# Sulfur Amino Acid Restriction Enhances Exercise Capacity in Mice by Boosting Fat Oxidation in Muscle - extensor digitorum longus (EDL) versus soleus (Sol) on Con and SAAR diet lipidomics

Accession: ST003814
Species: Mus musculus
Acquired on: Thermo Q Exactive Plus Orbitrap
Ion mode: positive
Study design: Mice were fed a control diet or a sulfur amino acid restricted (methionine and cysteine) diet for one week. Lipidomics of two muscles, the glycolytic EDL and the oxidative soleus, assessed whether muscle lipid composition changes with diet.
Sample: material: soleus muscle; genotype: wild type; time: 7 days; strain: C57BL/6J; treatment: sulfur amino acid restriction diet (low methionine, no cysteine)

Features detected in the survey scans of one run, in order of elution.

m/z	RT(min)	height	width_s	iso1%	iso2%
549.487	15.64	9.1e5	18	-	-
694.494	15.64	8.1e5	26	60	-
311.257	15.64	7.4e5	6	-	-
701.409	15.64	6.4e5	19	-	-
817.561	15.64	6.4e5	19	-	-
842.565	15.64	5.8e5	6	-	-
825.682	15.64	5.7e5	7	-	-
633.401	15.64	5.2e5	17	-	-
824.583	15.64	4.4e5	18	-	-
837.596	15.64	3.8e5	22	-	-
791.555	15.64	3.5e5	21	-	-
723.528	15.66	1.8e6	21	27	-
662.918	15.66	1.5e6	8	51	-
841.650	15.66	1.2e6	19	-	-
772.620	15.66	1.2e6	10	47	-
738.521	15.66	7.8e5	19	-	-
801.532	15.66	7.3e5	21	-	-
892.692	15.66	6.7e5	21	-	-
681.043	15.66	6.3e5	11	54	-
787.515	15.66	5.7e5	19	-	-
794.584	15.66	5.3e5	14	-	-
497.243	15.66	4.2e5	8	-	-
307.109	15.68	2.8e6	10	-	-
552.306	15.68	1.2e6	12	-	-
751.211	15.68	8.7e5	18	54	-
805.571	15.68	5.9e5	19	-	-
550.490	15.68	5.3e5	11	-	-
661.821	15.68	4.4e5	14	-	-
388.138	15.68	3.9e5	11	-	-
818.582	15.68	3.8e5	18	-	-
792.603	15.71	2.9e6	18	65	23
555.323	15.71	2.8e6	10	38	-
499.260	15.71	2.8e6	10	32	-
707.604	15.71	2.8e6	10	58	-
443.197	15.71	2.7e6	10	23	-
363.171	15.71	1.7e6	11	32	-
778.551	15.71	1.6e6	18	-	-
611.384	15.71	1.2e6	8	32	-
718.610	15.71	1.2e6	11	-	-
819.693	15.71	7.8e5	12	25	-
496.232	15.71	5.8e5	11	-	-
667.445	15.71	5.4e5	10	-	-
765.244	15.71	5.3e5	17	36	-
711.519	15.71	4.4e5	11	-	-
786.519	15.71	4.3e5	14	-	-
663.206	15.71	4.0e5	7	75	-
665.091	15.71	3.3e5	15	-	-
774.635	15.73	2.8e6	12	59	17
761.528	15.73	2.2e6	24	-	-
311.103	15.73	8.8e5	10	-	-
846.598	15.73	7.8e5	10	77	-
749.896	15.73	6.2e5	15	58	-
806.619	15.73	5.4e5	14	-	-
739.524	15.73	3.7e5	15	-	-
326.887	15.73	3.5e5	8	-	-
662.905	15.75	2.8e6	14	45	11
704.557	15.75	2.7e6	11	47	-
387.135	15.75	1.7e6	12	-	-
790.572	15.75	1.4e6	18	62	-
608.376	15.75	1.0e6	12	33	-
790.552	15.75	9.3e5	19	-	-
749.536	15.75	9.1e5	19	-	-
308.112	15.75	5.4e5	8	-	-
679.572	15.75	4.8e5	10	116	-
800.536	15.77	8.9e5	19	-	-
663.261	15.77	5.3e5	12	-	-
763.894	15.77	4.1e5	14	-	-
702.412	15.77	3.3e5	6	-	-
796.562	15.80	2.2e6	21	62	18
836.592	15.80	7.6e5	19	-	-
824.650	15.80	6.8e5	25	-	-
789.531	15.80	6.1e5	21	-	-
802.536	15.80	4.9e5	19	-	-
893.696	15.80	4.5e5	12	-	-
812.938	15.80	4.1e5	8	-	-
761.500	15.80	3.8e5	19	-	-
852.645	15.80	3.6e5	11	-	-
782.649	15.82	1.8e6	11	44	-
850.608	15.82	5.9e5	21	-	-
814.420	15.82	5.1e5	8	-	-
768.553	15.82	4.2e5	21	-	-
706.574	15.82	4.0e5	7	-	-
775.515	15.82	3.2e5	12	-	-
822.577	15.84	1.8e6	22	76	-
794.545	15.84	1.4e6	19	-	-
311.257	15.84	9.7e5	11	28	-
454.367	15.84	4.7e5	15	-	-
264.268	15.84	3.8e5	7	-	-
523.435	15.87	7.8e5	8	37	-
310.310	15.87	6.6e5	11	-	-
822.598	15.87	5.3e5	11	50	-
826.675	15.89	2.0e6	14	59	19
282.278	15.89	8.5e5	10	-	-
918.738	15.89	7.6e5	15	67	-
808.665	15.89	5.0e5	13	44	-
495.440	15.89	4.4e5	10	-	-
624.519	15.91	2.8e6	11	48	11
580.565	15.91	7.6e5	8	38	-
964.779	15.91	6.1e5	21	73	-
666.686	15.91	5.1e5	11	42	-
699.602	15.91	4.9e5	128	-	-
568.566	15.91	4.5e5	14	-	-
792.588	15.91	4.1e5	11	-	-
539.445	15.91	3.8e5	10	-	-
562.555	15.91	3.3e5	8	-	-
828.648	15.94	2.7e6	11	56	18
337.273	15.94	2.4e6	18	25	-
944.754	15.94	1.4e6	17	67	-
593.513	15.94	1.3e6	13	37	-
844.644	15.94	1.3e6	10	58	25
652.671	15.94	1.0e6	11	45	-
692.617	15.94	9.4e5	10	50	-
866.662	15.94	7.3e5	15	55	-
794.615	15.94	5.6e5	10	-	-
666.599	15.94	4.2e5	38	-	-
688.633	15.94	3.7e5	209	-	-
572.524	15.94	3.7e5	10	-	-
510.524	15.94	3.5e5	38	-	-
667.661	15.94	3.4e5	198	-	-
631.469	15.94	3.2e5	8	-	-
710.592	15.96	9.9e5	29	48	-
638.571	15.96	7.1e5	7	41	-
802.571	15.96	6.6e5	10	59	-
664.670	15.96	4.1e5	10	-	-
702.319	15.96	3.4e5	18	-	-
480.513	15.98	1.2e6	10	35	-
838.628	15.98	9.3e5	13	60	-
848.650	15.98	7.6e5	10	72	-
811.666	15.98	3.9e5	6	-	-
825.654	15.98	3.6e5	15	-	-
790.687	16.01	2.5e6	10	32	-
748.585	16.01	1.4e6	10	52	-
677.468	16.01	1.3e6	11	43	-
507.440	16.01	9.9e5	8	31	-
689.510	16.01	8.4e5	10	56	-
479.482	16.01	5.3e5	20	31	-
537.878	16.03	1.3e6	173	-	-
833.709	16.03	1.1e6	11	53	-
515.337	16.03	1.0e6	15	34	-
806.647	16.03	8.9e5	15	63	-
839.698	16.03	7.6e5	11	59	-
465.264	16.03	6.9e5	14	-	-
493.497	16.03	5.2e5	34	38	-
766.654	16.03	3.9e5	13	53	-
780.633	16.03	3.3e5	11	-	-
598.540	16.05	1.0e6	10	41	-
762.623	16.05	7.0e5	13	53	-
874.668	16.05	6.6e5	10	-	-
734.737	16.05	6.2e5	11	45	-
665.510	16.05	5.7e5	8	-	-
837.681	16.05	3.6e5	7	-	-
804.815	16.05	3.2e5	11	-	-
339.289	16.08	2.2e6	10	23	-
826.570	16.08	1.0e6	10	45	-
664.586	16.08	9.3e5	11	-	-
445.367	16.08	4.5e5	27	-	-
649.660	16.10	2.5e6	11	48	9
601.519	16.10	2.2e6	11	45	9
619.529	16.10	2.1e6	10	43	-
842.662	16.10	1.9e6	21	49	-
832.662	16.10	1.3e6	14	44	-
718.633	16.10	1.2e6	11	42	-
537.535	16.10	7.6e5	163	-	-
501.429	16.10	7.0e5	10	32	-
792.670	16.10	6.5e5	11	53	-
736.764	16.10	5.9e5	15	51	-
850.666	16.10	3.5e5	13	72	-
564.498	16.12	5.1e5	8	-	-
645.654	16.12	3.5e5	10	-	-
429.372	16.15	2.2e6	24	31	-
939.848	16.15	1.6e6	13	59	22
756.589	16.15	1.5e6	11	51	-
830.604	16.15	9.3e5	10	55	-
523.435	16.15	8.1e5	8	40	-
637.623	16.15	3.7e5	77	-	-
964.908	16.15	3.6e5	202	-	-
827.698	16.17	3.0e6	11	51	11
947.910	16.17	1.2e6	13	56	19
796.665	16.17	8.7e5	13	54	-
647.669	16.17	5.0e5	10	40	-
628.493	16.17	4.8e5	7	-	-
259.169	16.17	4.4e5	13	-	-
664.695	16.19	1.6e6	11	51	-
836.656	16.19	8.7e5	10	52	-
782.605	16.22	1.0e6	15	-	-
758.606	16.22	5.3e5	10	61	-
890.662	16.22	3.4e5	14	69	-
806.604	16.24	2.3e6	14	51	-
742.718	16.24	1.5e6	13	48	15
768.733	16.24	1.0e6	11	57	-
714.685	16.24	5.6e5	11	46	-
727.681	16.24	4.3e5	11	-	-
828.586	16.24	3.6e5	11	57	-
553.497	16.24	3.6e5	14	-	-
591.495	16.26	3.2e6	10	37	8
770.748	16.26	1.9e6	13	58	16
569.513	16.26	1.7e6	10	41	-
576.571	16.26	1.5e6	10	46	-
520.472	16.26	1.3e6	8	38	-
624.555	16.26	1.1e6	14	46	-
